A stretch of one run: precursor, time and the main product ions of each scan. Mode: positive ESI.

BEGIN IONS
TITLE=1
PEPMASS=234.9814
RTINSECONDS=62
198.960 100
136.936 72
150.011 66
90.996 65
183.000 63
216.967 62
180.946 59
206.970 56
156.992 54
213.960 50
150.934 49
168.940 49
201.952 46
165.919 43
178.901 43
182.019 43
173.915 41
122.985 40
183.068 37
184.993 37
170.982 35
137.077 24
152.970 18
END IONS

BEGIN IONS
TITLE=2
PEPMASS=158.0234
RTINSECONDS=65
133.994 100
124.988 68
110.972 44
115.981 42
143.003 42
116.996 40
88.964 37
117.963 35
134.997 35
97.969 35
138.969 33
152.976 32
142.100 31
106.974 29
116.942 26
96.950 25
144.100 25
145.955 24
89.961 24
107.006 23
134.955 22
143.129 18
118.019 17
144.134 12
80.973 10
END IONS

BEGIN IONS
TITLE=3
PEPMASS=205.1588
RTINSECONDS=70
156.997 100
136.965 69
87.949 57
134.978 52
153.991 50
175.009 50
126.986 47
159.104 42
140.979 41
120.965 40
185.001 38
147.136 36
106.972 28
100.963 20
115.077 18
END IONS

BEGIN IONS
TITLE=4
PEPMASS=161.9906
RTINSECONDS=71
144.100 100
97.979 48
115.071 45
124.991 43
102.983 41
116.987 40
112.969 40
160.118 36
130.974 31
109.006 31
149.115 30
124.029 28
116.966 27
158.976 19
139.996 9
END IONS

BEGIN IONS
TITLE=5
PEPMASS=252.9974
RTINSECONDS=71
234.985 100
198.958 87
216.963 83
109.082 47
156.945 43
177.940 40
191.021 36
156.992 36
190.947 36
199.974 35
200.974 35
138.985 34
165.924 33
194.976 31
146.933 30
192.982 29
199.956 29
213.949 29
237.945 28
239.005 28
214.873 26
235.156 20
141.167 16
183.121 16
152.181 8
END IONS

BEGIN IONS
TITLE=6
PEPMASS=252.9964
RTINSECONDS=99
216.971 100
236.977 87
234.980 81
198.956 78
139.966 48
137.152 45
140.088 44
200.961 44
157.010 43
121.057 42
176.003 42
201.980 38
167.938 34
218.965 33
217.979 31
213.949 30
103.070 29
136.937 29
232.016 27
140.940 26
162.961 26
204.144 26
209.771 24
182.938 22
200.236 20
166.887 17
175.887 15
176.963 14
177.944 8
199.954 8
END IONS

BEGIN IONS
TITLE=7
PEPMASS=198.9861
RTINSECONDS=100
138.973 100
156.983 90
120.969 81
174.998 74
116.991 50
152.983 50
96.954 45
156.955 45
157.981 44
105.964 43
140.980 40
53.966 39
116.944 39
94.952 37
157.003 36
128.033 35
120.993 34
159.987 31
176.994 29
148.994 27
122.967 15
158.979 14
END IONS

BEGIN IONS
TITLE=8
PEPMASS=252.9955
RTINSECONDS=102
198.956 100
216.968 59
217.969 47
215.936 45
176.952 39
236.966 38
131.105 36
178.957 35
198.982 34
109.010 29
234.982 29
218.962 27
184.998 27
175.012 25
133.119 23
133.025 22
121.969 22
235.981 21
177.933 19
185.952 19
199.203 17
197.936 9
END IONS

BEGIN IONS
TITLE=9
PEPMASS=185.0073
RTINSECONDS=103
98.975 100
156.994 50
116.986 47
100.949 37
97.970 33
115.980 32
133.996 32
140.034 31
135.954 29
126.989 29
98.991 27
114.968 27
97.990 25
138.973 25
121.002 24
155.013 24
175.019 24
101.963 24
122.964 23
118.989 21
116.944 20
88.963 19
161.976 19
117.984 18
128.981 17
102.131 14
164.931 3
END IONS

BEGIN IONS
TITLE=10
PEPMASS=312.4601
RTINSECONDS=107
276.947 100
294.957 61
310.167 35
227.068 34
235.119 34
261.262 32
274.956 32
281.941 32
216.934 30
265.935 30
278.934 30
285.091 30
112.918 29
275.032 29
230.872 28
237.221 28
237.981 28
295.954 28
255.949 27
273.914 27
256.966 26
260.889 26
161.119 25
215.048 25
240.898 25
244.959 25
290.966 25
249.002 24
127.984 23
177.003 23
216.955 23
286.970 23
95.099 20
293.678 20
246.948 17
282.145 14
END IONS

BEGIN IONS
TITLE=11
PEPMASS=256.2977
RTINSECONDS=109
198.948 100
216.965 53
185.956 42
154.974 41
176.997 39
161.010 36
200.955 35
193.926 35
115.000 32
163.961 32
155.115 31
159.971 31
174.927 30
133.119 29
234.979 28
252.724 28
217.968 26
121.009 26
248.979 25
159.137 24
201.946 24
183.929 23
202.949 22
152.978 21
168.914 20
120.963 17
173.016 9
151.044 8
END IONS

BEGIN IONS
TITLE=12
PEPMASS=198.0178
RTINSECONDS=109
138.970 100
174.996 49
116.949 45
156.983 43
134.958 43
124.089 30
136.951 30
111.022 28
122.967 28
89.111 26
158.991 26
140.966 25
155.006 25
170.936 22
177.008 21
157.984 21
188.994 21
128.042 20
141.970 19
194.934 19
156.927 17
141.953 10
152.189 9
157.079 4
END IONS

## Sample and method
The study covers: Acropora, Porites
MS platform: maXis
Study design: Coral holobionts on remote reef islands were sampled along transects across the interface with competing algae or other corals. Samples A to E run from coral, through the interaction zone, into the competitor. The study tests how self versus non-self interactions change the coral metabolome.
Sample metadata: material: coral or algae tissue disc; method: maXis qTOF positive mode; extract: 70% methanol; transect sample: C; setting: Vostok island
Title: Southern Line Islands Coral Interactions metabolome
